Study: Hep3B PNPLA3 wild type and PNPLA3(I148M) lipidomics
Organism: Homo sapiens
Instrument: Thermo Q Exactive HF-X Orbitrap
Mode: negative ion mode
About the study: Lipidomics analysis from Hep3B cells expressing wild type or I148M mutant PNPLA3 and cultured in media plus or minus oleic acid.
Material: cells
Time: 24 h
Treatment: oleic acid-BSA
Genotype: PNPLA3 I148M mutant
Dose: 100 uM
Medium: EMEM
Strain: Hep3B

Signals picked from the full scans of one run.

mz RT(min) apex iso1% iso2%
744.613 16.66 1.3e6 - -
746.613 16.66 6.4e5 28 -
1018.742 16.66 3.7e5 49 27
806.604 16.71 7.6e5 50 18
845.676 16.72 3.0e6 54 15
1011.871 16.72 5.7e5 79 31
1079.858 16.72 5.5e5 73 26
882.704 16.80 4.7e5 59 21
786.626 16.81 3.8e5 47 -
650.610 16.83 1.3e6 44 10
718.597 16.83 1.0e6 45 11
718.636 16.83 4.2e5 49 14
666.605 16.84 5.8e6 45 12
734.592 16.84 5.1e6 48 11
656.576 16.84 7.4e5 40 32
683.595 16.84 6.1e5 47 12
1194.810 16.89 4.1e5 70 29
826.634 16.92 4.4e6 54 15
856.689 17.03 2.0e6 58 -
924.676 17.03 4.8e5 61 22
1411.904 17.06 4.9e5 80 35
692.620 17.08 5.0e6 51 16
760.608 17.08 4.9e6 47 16
885.707 17.08 2.0e6 59 18
682.592 17.08 5.9e5 45 34
709.611 17.08 5.2e5 44 15
800.618 17.11 3.5e6 49 14
706.636 17.19 5.4e5 49 12
774.623 17.19 5.3e5 51 12
850.633 17.24 6.6e5 55 20
914.686 17.24 3.9e5 57 23
1011.871 17.31 1.2e6 74 30
1079.858 17.31 9.6e5 71 29
995.666 17.31 3.9e5 56 19
859.691 17.32 1.2e7 55 16
927.679 17.32 1.2e6 57 17
799.668 17.34 4.4e5 53 17
1208.825 17.35 1.4e6 69 29
664.625 17.37 3.8e5 50 15
680.620 17.38 2.5e6 46 12
